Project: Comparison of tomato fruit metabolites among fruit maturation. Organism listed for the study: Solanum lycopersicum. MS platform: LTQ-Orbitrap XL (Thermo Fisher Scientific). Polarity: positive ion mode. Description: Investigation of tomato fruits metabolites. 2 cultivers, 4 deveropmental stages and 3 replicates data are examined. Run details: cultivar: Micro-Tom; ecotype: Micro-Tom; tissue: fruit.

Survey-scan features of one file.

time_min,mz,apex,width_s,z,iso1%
25.59,1002.049,7.8e4,10,-,-
25.59,1119.031,6.3e4,11,-,-
25.61,540.264,1.1e5,22,-,-
25.61,555.761,9.4e4,18,-,-
25.61,575.254,7.9e4,13,-,-
25.61,568.259,7.6e4,16,-,-
25.61,577.363,6.8e4,12,-,-
25.61,599.415,5.7e4,8,-,-
25.63,578.370,2.2e5,7,-,-
25.63,577.421,9.6e4,9,-,-
25.63,551.768,8.6e4,12,-,-
25.63,577.343,5.8e4,6,-,-
25.63,1035.453,5.5e4,11,-,-
25.63,458.147,3.0e4,12,-,-
25.65,578.494,7.3e4,8,-,-
25.65,526.757,4.6e4,11,-,-
25.65,526.225,4.3e4,10,-,-
25.65,553.263,3.4e4,14,-,-
25.67,526.281,2.7e5,6,-,-
25.67,559.756,2.1e5,17,1,19
25.67,545.256,7.4e4,24,-,-
25.67,353.180,7.1e4,9,-,-
25.67,577.251,7.1e4,10,-,-
25.67,708.010,6.6e4,8,-,-
25.67,577.267,6.3e4,8,-,-
25.67,436.744,6.1e4,6,-,-
25.67,577.180,5.4e4,9,-,-
25.67,578.240,5.3e4,9,-,-
25.67,577.217,5.2e4,7,-,-
25.67,577.307,4.8e4,12,-,-
25.67,578.323,4.4e4,10,-,-
25.67,1043.567,3.4e4,9,-,-
25.67,493.301,3.3e4,11,-,-
25.69,578.484,5.9e4,8,-,-
25.69,538.264,5.6e4,15,-,-
25.69,613.301,4.9e4,15,2,102
25.69,575.755,2.8e4,14,-,-
25.71,577.294,5.4e4,10,-,-
25.71,1105.540,3.7e4,14,-,-
25.71,578.263,3.5e4,5,-,-
25.73,474.358,1.2e5,12,1,50
25.75,1092.558,2.9e5,11,1,56
25.75,577.326,7.7e4,7,-,-
25.75,541.312,6.8e4,21,-,-
25.75,1064.058,4.5e4,9,2,171
25.75,798.463,3.6e4,11,-,-
25.78,526.343,3.9e4,9,-,-
25.78,465.757,3.3e4,11,-,-
25.82,525.787,1.2e5,15,-,-
25.82,541.299,6.6e4,34,-,-
25.84,901.479,1.5e5,12,1,52
25.84,414.337,6.5e4,14,-,-
25.84,235.175,3.5e4,17,-,-
25.86,212.164,2.8e4,14,-,-
25.88,525.286,2.4e5,12,-,-
25.88,1086.583,3.4e4,11,-,-
25.88,1053.065,2.8e4,7,-,-
25.91,230.175,4.9e4,16,-,-
25.91,1047.538,3.9e4,19,1,55
25.91,526.276,2.9e4,14,-,-
25.93,584.299,2.9e4,19,2,109
25.95,1070.575,1.6e5,13,1,70
25.95,1086.082,5.8e4,11,-,-
25.95,526.280,3.9e4,9,-,-
25.98,327.454,3.7e4,11,-,-
25.98,668.270,3.6e4,10,-,-
26.00,195.088,2.3e5,95,-,-
26.00,212.092,5.5e4,251,-,-
26.00,211.133,2.9e4,356,-,-
26.00,274.092,2.8e4,98,-,-
26.05,478.228,4.4e4,12,-,-
26.05,235.175,2.9e4,36,-,-
26.15,502.775,2.6e5,9,2,45
26.15,111.616,1.8e5,12,-,-
26.15,229.071,5.4e4,10,-,-
26.18,1049.553,2.7e5,12,1,55
26.18,427.144,1.3e5,12,1,18
26.18,111.728,8.9e4,10,-,-
26.18,842.490,7.7e4,10,1,41
26.18,909.612,6.3e4,9,1,48
26.18,589.197,6.0e4,9,-,-
26.18,909.361,5.7e4,13,2,128
26.18,533.301,5.1e4,18,2,47
26.18,513.766,4.9e4,10,2,46
26.18,525.304,4.8e4,12,2,58
26.18,592.421,4.3e4,12,-,-
26.18,265.092,4.0e4,12,-,-
26.18,1084.591,3.9e4,10,1,70
26.18,909.110,3.5e4,10,-,-
26.18,910.112,3.3e4,12,2,93
26.18,199.033,3.2e4,10,-,-
26.18,521.753,3.1e4,12,2,80
26.18,391.123,3.0e4,9,-,-
26.18,334.186,2.9e4,581,-,-
26.18,337.717,2.8e4,10,-,-
26.18,247.081,2.7e4,10,-,-
26.20,1048.569,5.2e4,13,-,-
26.25,938.532,2.4e5,10,1,51
26.25,100.389,2.2e5,10,-,-
26.25,100.500,1.0e5,10,-,-
26.25,1019.559,9.2e4,10,2,102
26.25,939.034,6.1e4,7,-,-
26.25,920.522,3.5e4,9,1,44
26.25,993.035,3.4e4,10,2,91
26.25,199.036,2.9e4,22,-,-
26.25,205.143,2.8e4,22,-,-
26.27,606.302,6.4e4,14,1,42
26.35,121.122,3.8e4,166,-,-
26.35,336.202,3.4e4,1146,-,-
26.38,1033.559,7.1e4,8,-,-
26.38,287.055,3.6e4,12,-,-
26.38,698.281,3.3e4,10,-,-
26.41,1023.904,5.8e4,12,-,-
26.41,130.050,3.4e4,347,-,-
26.41,254.102,2.8e4,197,-,-
26.44,195.088,2.2e5,29,-,-
26.44,1024.906,7.8e4,11,2,77
26.44,155.003,3.1e4,657,-,-
26.47,1024.406,1.3e5,9,1,45
26.47,1024.156,1.0e5,12,2,110
26.47,1364.871,3.7e4,9,3,151
26.50,1046.553,6.4e4,13,1,52
26.50,590.405,5.5e4,13,1,43
26.50,388.175,4.5e4,14,-,-
26.52,532.293,7.3e4,9,2,38
26.52,1098.569,4.0e4,15,1,73
26.55,216.196,6.0e4,15,-,-
26.59,199.042,3.1e4,18,-,-
26.59,920.522,2.9e4,11,-,-
26.62,1348.675,5.0e4,9,1,77
26.62,569.294,4.5e4,15,-,-
26.65,915.459,4.2e4,11,1,41
26.65,256.082,4.0e4,772,-,-
26.68,748.302,5.5e4,11,1,53
26.71,275.201,7.7e4,13,1,25
26.71,194.081,5.9e4,254,-,-
26.71,541.264,4.9e4,13,1,29
26.71,364.233,3.7e4,320,-,-
26.71,420.259,3.6e4,73,-,-
26.74,523.254,1.6e5,13,1,32
26.74,235.184,5.2e4,27,-,-
26.77,255.159,3.2e4,354,-,-
26.86,511.288,6.7e4,13,2,92
26.86,111.616,3.5e4,9,-,-
26.86,353.180,2.7e4,16,-,-
26.89,548.394,2.6e5,13,1,32
26.89,899.464,8.3e4,13,1,56
26.92,235.186,2.9e4,15,-,-
26.95,887.500,1.9e5,11,1,45
26.95,1216.632,1.4e5,11,1,63
26.95,582.276,1.1e5,13,1,24
27.05,318.191,4.2e4,350,-,-
27.05,235.175,3.5e4,15,-,-
27.08,740.458,1.7e5,14,1,48
27.13,195.088,2.3e5,25,-,-
27.13,562.304,4.4e4,14,2,51
27.13,1106.575,3.0e4,12,1,66
27.16,650.426,4.6e4,12,1,41
27.25,116.508,3.7e4,11,-,-
27.25,443.762,2.8e4,11,-,-
27.28,430.368,8.0e4,13,1,29
27.28,547.317,4.5e4,13,2,63
27.28,1230.612,3.4e4,13,1,60
27.34,177.034,3.8e4,809,-,-
27.50,476.228,1.1e5,13,1,28
27.50,773.432,4.2e4,12,1,48
27.57,199.050,2.7e4,27,-,-
27.60,523.254,8.6e4,14,1,30
27.60,371.316,4.6e4,970,1,34
27.60,596.328,3.9e4,16,1,38
27.63,195.088,2.2e5,12,-,-
27.63,558.291,9.5e4,14,1,28
27.63,541.264,9.0e4,14,-,-
27.63,275.201,6.9e4,14,1,13
27.66,427.378,4.2e4,1281,-,-
27.70,454.228,9.5e4,12,1,19
27.70,151.035,3.4e4,1097,-,-
27.70,432.347,3.1e4,20,-,-
27.76,775.448,2.4e5,12,1,42
27.76,1010.151,3.6e4,10,2,61
27.76,1114.601,3.5e4,12,1,40
27.76,1079.564,3.3e4,12,1,51
27.79,594.400,1.7e5,18,1,30
27.79,420.223,9.6e4,14,1,18
27.79,940.548,3.5e4,10,1,66
27.79,1009.900,3.1e4,10,2,120
27.83,195.088,2.2e5,19,-,-
27.83,1050.548,1.2e5,12,1,60
27.83,534.291,9.9e4,12,2,63
27.83,542.260,4.2e4,16,1,37
27.86,1018.558,1.8e5,12,1,54
27.86,518.296,1.3e5,12,2,69
27.86,428.756,4.8e4,8,2,32
27.86,362.735,3.4e4,10,2,49
27.86,199.051,2.7e4,39,-,-
27.93,1084.590,1.4e5,12,1,65
27.93,1067.564,7.3e4,12,1,48
27.96,790.459,7.7e4,12,1,49
27.96,141.091,3.5e4,546,-,-
27.99,235.184,6.0e4,19,-,-
